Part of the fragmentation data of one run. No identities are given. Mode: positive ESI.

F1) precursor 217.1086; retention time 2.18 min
{"peak_list": {"111.015": 12, "133.176": 3, "155.149": 90, "158.117": 8, "173.193": 100, "176.024": 13, "199.110": 70}}

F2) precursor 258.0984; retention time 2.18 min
{"peak_list": {"116.836": 2, "192.206": 2, "258.097": 100}}

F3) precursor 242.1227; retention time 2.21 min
{"peak_list": {"88.064": 3, "97.106": 5, "127.009": 5, "182.171": 3, "185.111": 4, "186.182": 15, "196.221": 6, "199.082": 6, "200.072": 10, "201.108": 8, "207.193": 46, "223.955": 70, "225.151": 100}}

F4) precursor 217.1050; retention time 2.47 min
{"peak_list": {"85.028": 17, "128.098": 12, "154.054": 8, "155.054": 57, "155.938": 10, "159.040": 5, "161.193": 7, "171.078": 11, "173.099": 36, "175.102": 5, "183.986": 4, "185.078": 28, "189.047": 4, "198.130": 16, "199.135": 100, "200.104": 9}}

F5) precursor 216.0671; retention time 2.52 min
{"peak_list": {"85.121": 38, "128.120": 8, "129.083": 6, "130.041": 13, "141.004": 5, "154.198": 20, "155.202": 6, "180.026": 4, "184.132": 9, "198.166": 100}}

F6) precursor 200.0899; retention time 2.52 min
{"peak_list": {"140.053": 100, "141.019": 5, "146.042": 7, "159.138": 78, "165.144": 9, "168.179": 23, "183.079": 13}}

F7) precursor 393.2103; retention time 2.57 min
{"peak_list": {"89.001": 4, "99.061": 5, "149.962": 5, "155.060": 22, "179.024": 6, "221.185": 10, "250.958": 5, "251.842": 9, "261.213": 22, "281.211": 6, "287.173": 26, "293.224": 6, "311.078": 24, "319.105": 5, "325.170": 7, "331.254": 16, "333.312": 10, "335.224": 10, "347.243": 9, "349.154": 12, "358.119": 5, "361.366": 5, "365.171": 9, "373.240": 6, "374.295": 4, "375.279": 100, "376.259": 10, "384.421": 84}}

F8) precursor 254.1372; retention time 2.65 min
{"peak_list": {"129.168": 9, "134.022": 18, "172.140": 14, "184.167": 100, "210.180": 22, "218.211": 59, "222.234": 39, "234.266": 14, "237.253": 63}}

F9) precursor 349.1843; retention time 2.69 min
{"peak_list": {"149.075": 17, "155.014": 18, "172.127": 15, "173.126": 8, "185.098": 14, "190.982": 8, "199.123": 7, "213.042": 14, "217.222": 25, "233.185": 29, "243.169": 9, "244.173": 10, "249.118": 12, "250.234": 15, "261.254": 21, "264.784": 9, "267.223": 19, "286.275": 7, "288.346": 24, "290.833": 10, "303.248": 24, "304.164": 23, "305.218": 48, "313.268": 27, "331.288": 100, "332.271": 16, "334.280": 11, "340.111": 32}}

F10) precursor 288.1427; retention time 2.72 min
{"peak_list": {"106.067": 9, "154.084": 10, "161.148": 14, "182.110": 77, "185.149": 8, "186.863": 16, "189.138": 10, "205.138": 34, "208.206": 15, "214.149": 16, "224.170": 27, "226.096": 40, "226.986": 17, "231.193": 22, "252.241": 18, "255.191": 26, "256.209": 66, "257.207": 14, "261.265": 5, "270.266": 93, "271.195": 100}}

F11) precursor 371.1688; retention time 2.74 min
{"peak_list": {"89.118": 47, "105.111": 8, "129.100": 82, "133.073": 91, "147.095": 64, "161.160": 12, "177.178": 36, "221.154": 20, "239.090": 20, "240.190": 11, "259.255": 100, "265.197": 27, "272.122": 19, "283.237": 24, "303.068": 33, "309.361": 19, "310.197": 28, "311.177": 17, "313.084": 15, "325.194": 11, "326.375": 58, "327.208": 13, "335.269": 15, "339.178": 14, "353.319": 76, "355.211": 33, "362.286": 9, "362.917": 9}}

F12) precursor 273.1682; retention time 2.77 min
{"peak_list": {"91.047": 6, "138.177": 4, "149.167": 6, "165.055": 9, "183.170": 6, "184.115": 18, "185.049": 35, "193.034": 5, "198.220": 7, "201.062": 18, "203.250": 13, "204.128": 5, "213.093": 5, "214.181": 16, "215.102": 28, "227.225": 21, "238.226": 2, "241.043": 16, "242.293": 14, "255.206": 100, "256.267": 15}}

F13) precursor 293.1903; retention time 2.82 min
{"peak_list": {"70.906": 3, "101.102": 9, "109.055": 3, "121.145": 4, "128.898": 100, "139.079": 3, "143.135": 4, "149.160": 3, "157.176": 5, "159.108": 2, "166.212": 3, "175.201": 9, "177.172": 7, "185.231": 3, "194.091": 3, "210.238": 5, "211.088": 3, "217.046": 5, "221.041": 4, "222.992": 4, "235.208": 4, "237.179": 19, "247.269": 5, "248.192": 6, "249.299": 3, "261.120": 18, "275.206": 79, "276.075": 15}}

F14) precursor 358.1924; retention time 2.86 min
{"peak_list": {"126.170": 1, "297.228": 1, "358.192": 100}}

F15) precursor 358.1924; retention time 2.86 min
{"peak_list": {"100.079": 8, "120.097": 5, "139.159": 3, "156.044": 4, "168.044": 9, "227.123": 5, "237.079": 3, "259.092": 8, "266.298": 16, "267.101": 5, "270.260": 7, "271.031": 12, "275.230": 7, "284.227": 8, "291.168": 4, "295.190": 3, "296.203": 38, "297.277": 13, "301.199": 5, "312.206": 5, "316.377": 10, "316.986": 75, "321.358": 5, "322.270": 6, "323.250": 9, "339.390": 8, "340.103": 31, "341.217": 100}}

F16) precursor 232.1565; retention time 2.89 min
{"peak_list": {"89.012": 10, "107.032": 100, "170.132": 21}}

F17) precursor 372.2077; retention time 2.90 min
{"peak_list": {"100.050": 22, "128.980": 9, "148.066": 7, "184.175": 4, "213.188": 15, "251.187": 12, "258.179": 5, "259.310": 17, "260.200": 26, "265.269": 6, "271.127": 7, "285.300": 10, "288.963": 6, "290.262": 9, "300.158": 6, "302.041": 60, "311.336": 7, "312.108": 9, "314.120": 21, "326.292": 17, "327.259": 5, "334.346": 5, "337.208": 18, "341.090": 13, "344.356": 16, "353.656": 21, "354.318": 100, "355.220": 87}}

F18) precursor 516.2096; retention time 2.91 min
{"peak_list": {"128.986": 2, "177.199": 3, "321.234": 3, "363.321": 2, "377.366": 3, "382.213": 3, "387.429": 2, "399.337": 2, "401.242": 100, "415.317": 4, "416.332": 6, "435.412": 3, "442.668": 2, "445.281": 8, "456.141": 2, "458.325": 6, "463.194": 30, "472.284": 3, "479.441": 4, "480.564": 6, "481.301": 11, "488.412": 3, "497.664": 17, "498.469": 23, "499.336": 89}}

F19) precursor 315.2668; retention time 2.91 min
{"peak_list": {"254.212": 100, "315.265": 40}}

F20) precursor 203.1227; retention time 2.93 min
{"peak_list": {"89.077": 9, "109.105": 9, "112.144": 20, "121.032": 36, "127.028": 26, "142.978": 100, "149.975": 9, "158.150": 21, "161.087": 40, "175.222": 70}}

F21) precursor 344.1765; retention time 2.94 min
{"peak_list": {"100.014": 1, "103.990": 1, "104.992": 2, "149.916": 1, "154.035": 1, "162.204": 1, "172.183": 1, "177.084": 1, "262.982": 1, "282.244": 3, "283.247": 9, "324.010": 1, "344.176": 100}}

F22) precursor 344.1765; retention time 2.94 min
{"peak_list": {"135.092": 4, "170.131": 4, "202.216": 2, "210.207": 3, "238.179": 4, "240.267": 3, "245.290": 2, "259.102": 2, "274.167": 3, "282.288": 100, "283.261": 51, "312.236": 2, "326.323": 9, "327.251": 42}}

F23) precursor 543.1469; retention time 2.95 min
{"peak_list": {"123.002": 13, "130.086": 14, "274.025": 19, "331.181": 10, "353.233": 15, "373.066": 16, "374.973": 29, "385.121": 12, "401.129": 14, "439.070": 9, "440.254": 11, "445.296": 12, "455.305": 11, "458.278": 21, "459.252": 12, "460.918": 43, "466.294": 15, "472.262": 9, "480.286": 10, "481.521": 12, "482.191": 16, "484.445": 15, "485.293": 23, "499.239": 10, "507.058": 15, "524.411": 21, "525.354": 100, "526.331": 58}}

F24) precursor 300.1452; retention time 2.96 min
{"peak_list": {"107.085": 8, "128.992": 5, "143.014": 6, "164.157": 3, "168.117": 23, "179.075": 9, "185.161": 9, "187.157": 9, "194.172": 3, "198.048": 3, "205.030": 7, "214.118": 8, "225.177": 10, "237.023": 3, "240.221": 14, "241.033": 12, "242.273": 12, "243.012": 2, "254.193": 90, "255.277": 31, "258.093": 8, "264.199": 5, "265.189": 7, "268.308": 100, "269.271": 25, "282.283": 61, "283.183": 75}}

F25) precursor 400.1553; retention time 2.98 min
{"peak_list": {"88.058": 3, "120.045": 3, "130.098": 100, "255.284": 4, "299.290": 5, "300.245": 6, "315.213": 2, "341.367": 4, "342.396": 7, "357.218": 3, "381.378": 7, "382.337": 12, "383.347": 13}}

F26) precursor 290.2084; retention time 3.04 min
{"peak_list": {"99.885": 94, "118.065": 100, "174.208": 90, "224.992": 94}}

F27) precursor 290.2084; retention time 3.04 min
{"peak_list": {"88.001": 2, "114.062": 7, "118.975": 6, "124.155": 23, "145.072": 13, "156.140": 5, "161.210": 17, "184.141": 16, "185.171": 6, "194.007": 28, "205.047": 29, "232.166": 19, "246.205": 5, "254.242": 5, "255.211": 11, "258.101": 16, "261.187": 37, "262.195": 5, "272.229": 71, "273.222": 100}}

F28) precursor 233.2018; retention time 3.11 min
{"peak_list": {"55.082": 16, "68.936": 16, "89.944": 3, "108.114": 2, "113.112": 7, "122.059": 5, "128.151": 11, "133.023": 3, "151.196": 100, "152.201": 38, "161.163": 8, "173.187": 52, "174.085": 5, "186.222": 11, "190.211": 22, "192.149": 5, "217.167": 6}}

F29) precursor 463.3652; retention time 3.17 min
{"peak_list": {"129.013": 2, "135.144": 4, "141.108": 4, "229.059": 12, "235.227": 11, "275.181": 100, "277.200": 2, "301.290": 3, "313.293": 4, "317.218": 3, "319.253": 2, "343.234": 5, "347.661": 2, "373.151": 2, "376.294": 64, "381.228": 14, "387.410": 6, "388.366": 2, "392.459": 2, "403.148": 9, "405.356": 7, "417.391": 4, "422.832": 3, "427.354": 4, "428.384": 3, "431.328": 3, "445.341": 27, "446.287": 60}}

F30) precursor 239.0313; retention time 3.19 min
{"peak_list": {"128.926": 3, "154.151": 4, "171.036": 3, "182.008": 3, "215.256": 3, "239.031": 100}}

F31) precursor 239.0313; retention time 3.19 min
{"peak_list": {"72.027": 100, "87.996": 84, "133.029": 11, "177.167": 8, "179.222": 13, "193.126": 6, "211.247": 5, "220.234": 5, "221.188": 9}}

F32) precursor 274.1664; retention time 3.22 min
{"peak_list": {"62.061": 3, "86.021": 18, "98.017": 16, "100.090": 4, "115.996": 45, "127.077": 17, "172.138": 100, "196.177": 36, "203.000": 14, "206.119": 5, "207.881": 6, "212.247": 11, "213.107": 30, "215.276": 15, "218.096": 7, "228.181": 26, "238.248": 11, "239.150": 5, "246.252": 22, "254.318": 7, "256.261": 75, "257.195": 85}}

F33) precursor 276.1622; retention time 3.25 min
{"peak_list": {"83.076": 6, "113.111": 5, "134.999": 7, "169.082": 7, "171.172": 29, "172.121": 8, "173.128": 13, "193.184": 9, "216.177": 9, "218.202": 100, "234.239": 12, "258.270": 24, "259.302": 5}}

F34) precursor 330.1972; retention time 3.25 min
{"peak_list": {"100.015": 1, "136.147": 1, "145.105": 1, "172.946": 1, "180.882": 1, "186.059": 1, "188.901": 1, "241.268": 1, "294.196": 2, "298.127": 2, "312.208": 2, "317.131": 1, "324.028": 1, "330.197": 100}}

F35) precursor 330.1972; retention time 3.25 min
{"peak_list": {"128.006": 3, "141.164": 4, "181.069": 2, "185.188": 2, "212.177": 2, "219.119": 3, "254.196": 6, "273.225": 4, "285.235": 2, "298.169": 27, "312.189": 100, "313.264": 21}}

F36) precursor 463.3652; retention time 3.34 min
{"peak_list": {"128.938": 8, "192.833": 3, "210.178": 5, "235.118": 5, "277.128": 7, "313.090": 3, "325.214": 4, "343.145": 7, "361.153": 3, "364.244": 5, "369.182": 5, "376.333": 100, "381.238": 31, "383.387": 4, "386.358": 5, "387.341": 10, "399.271": 6, "403.200": 14, "404.171": 3, "419.078": 5, "421.312": 3, "422.122": 6, "427.278": 4, "430.178": 3, "432.219": 3, "446.082": 99, "446.695": 9, "454.546": 11}}

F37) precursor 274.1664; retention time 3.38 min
{"peak_list": {"89.994": 20, "135.044": 6, "165.206": 4, "172.130": 60, "186.205": 8, "204.129": 37, "212.209": 24, "213.253": 100, "229.237": 5, "239.170": 16, "246.249": 36, "254.210": 19, "257.143": 38}}

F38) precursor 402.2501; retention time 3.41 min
{"peak_list": {"91.074": 5, "132.946": 2, "147.168": 6, "168.052": 4, "172.083": 4, "172.985": 7, "192.156": 3, "198.061": 3, "199.205": 3, "212.240": 4, "221.235": 3, "233.100": 5, "234.163": 19, "235.131": 100, "240.302": 5, "304.351": 3, "315.330": 4, "329.790": 4, "344.288": 44, "346.229": 5, "356.296": 6, "358.290": 6, "359.378": 8, "366.981": 3, "384.432": 19, "385.397": 13, "386.259": 5}}

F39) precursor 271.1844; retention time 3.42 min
{"peak_list": {"59.008": 3, "71.092": 44, "85.000": 5, "88.091": 30, "100.089": 3, "101.036": 8, "123.016": 4, "129.157": 9, "137.132": 5, "144.083": 11, "169.189": 12, "171.186": 2, "173.095": 11, "182.138": 10, "185.093": 9, "187.217": 81, "189.114": 42, "197.253": 6, "211.168": 5, "225.969": 94, "229.261": 2, "235.254": 9, "236.211": 5, "240.260": 100, "243.159": 28, "253.276": 83}}

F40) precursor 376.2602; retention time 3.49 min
{"peak_list": {"119.070": 4, "130.086": 2, "174.016": 4, "191.162": 16, "209.138": 83, "217.104": 4, "230.270": 3, "241.231": 2, "269.086": 5, "275.318": 6, "282.109": 5, "292.204": 4, "293.272": 100, "294.090": 3, "302.206": 43, "313.299": 5, "314.223": 11, "316.300": 20, "317.920": 6, "318.874": 33, "322.313": 5, "340.285": 3, "341.203": 23, "348.427": 3, "353.243": 5, "357.224": 9, "358.372": 85, "359.243": 53}}

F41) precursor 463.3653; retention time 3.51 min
{"peak_list": {"104.045": 3, "111.044": 4, "128.954": 12, "135.080": 4, "153.935": 4, "155.070": 7, "156.073": 7, "164.920": 4, "173.082": 15, "174.084": 7, "188.104": 3, "188.870": 3, "199.849": 5, "217.107": 15, "217.785": 4, "218.112": 8, "235.196": 6, "256.161": 8, "343.131": 8, "346.157": 9, "376.259": 9, "401.142": 4, "446.248": 100}}

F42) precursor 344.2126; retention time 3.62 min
{"peak_list": {"282.244": 4, "283.247": 12, "344.213": 100}}

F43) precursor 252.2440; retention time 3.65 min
{"peak_list": {"71.219": 7, "96.198": 3, "100.097": 3, "112.174": 7, "123.203": 7, "125.186": 41, "153.263": 2, "192.350": 6, "196.364": 2, "207.363": 100, "234.286": 33, "235.327": 3, "238.193": 3}}

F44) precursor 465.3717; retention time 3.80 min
{"peak_list": {"128.952": 4, "169.994": 2, "254.989": 2, "295.293": 2, "315.196": 5, "327.244": 3, "337.290": 2, "368.286": 4, "377.437": 50, "378.303": 100, "379.162": 6, "383.201": 30, "389.352": 4, "396.219": 3, "404.422": 2, "405.227": 10, "407.397": 9, "418.278": 5, "422.670": 4, "424.242": 94, "433.295": 7, "442.178": 2, "447.361": 29, "448.258": 4}}

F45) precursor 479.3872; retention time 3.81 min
{"peak_list": {"102.072": 100, "103.142": 59, "321.151": 3, "352.002": 2, "359.228": 2, "376.301": 4, "377.292": 6, "378.360": 12, "379.230": 3, "397.190": 5, "398.352": 2, "419.228": 7, "421.236": 9, "461.331": 14, "462.319": 2}}

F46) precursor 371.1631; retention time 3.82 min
{"peak_list": {"111.042": 10, "115.119": 4, "129.068": 22, "147.065": 23, "147.882": 3, "185.085": 3, "227.100": 6, "235.176": 3, "241.148": 15, "254.253": 3, "259.109": 44, "265.223": 3, "268.253": 5, "282.209": 11, "283.340": 5, "285.240": 3, "297.283": 5, "310.256": 27, "311.388": 5, "313.257": 3, "325.213": 18, "327.294": 5, "329.242": 4, "335.187": 3, "352.259": 8, "353.217": 100, "354.386": 6, "355.153": 3}}

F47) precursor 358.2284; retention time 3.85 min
{"peak_list": {"161.096": 1, "191.107": 4, "302.187": 14, "343.205": 1, "358.227": 100}}

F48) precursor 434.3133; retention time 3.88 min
{"peak_list": {"214.925": 4, "224.097": 3, "267.300": 3, "317.376": 8, "344.391": 3, "347.219": 3, "366.978": 4, "371.770": 4, "374.258": 4, "376.366": 100, "377.087": 4, "388.310": 3, "393.399": 5, "398.298": 8, "415.441": 9, "416.381": 14, "417.398": 19}}

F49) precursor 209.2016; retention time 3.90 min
{"peak_list": {"57.088": 17, "81.115": 10, "85.081": 12, "126.039": 36, "135.083": 49, "139.069": 9, "149.043": 18, "173.165": 25, "191.126": 100}}

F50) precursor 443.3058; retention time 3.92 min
{"peak_list": {"117.154": 100, "123.035": 6, "175.181": 4, "177.171": 4, "239.277": 5, "240.271": 5, "268.201": 4, "275.067": 3, "289.301": 3, "310.218": 3, "313.187": 3, "317.301": 3, "325.330": 4, "332.367": 3, "343.266": 5, "361.315": 6, "369.408": 6, "383.340": 19, "385.359": 48, "399.349": 4, "401.319": 3, "402.188": 5, "407.244": 13, "424.811": 12, "425.485": 28, "426.386": 21, "432.034": 4, "433.254": 8}}

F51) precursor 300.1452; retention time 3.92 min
{"peak_list": {"97.055": 1, "112.007": 1, "133.065": 1, "186.050": 1, "199.921": 1, "217.102": 2, "225.067": 1, "230.010": 1, "254.195": 2, "268.265": 2, "269.268": 1, "277.803": 1, "300.145": 100}}

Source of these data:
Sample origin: Homo sapiens
Mass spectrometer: LTQ Orbitrap Velos
Study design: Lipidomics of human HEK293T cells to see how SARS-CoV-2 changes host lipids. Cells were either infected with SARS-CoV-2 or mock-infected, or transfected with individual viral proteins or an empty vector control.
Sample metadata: strain: HEK293T; material: cells; time: 48 h
Study: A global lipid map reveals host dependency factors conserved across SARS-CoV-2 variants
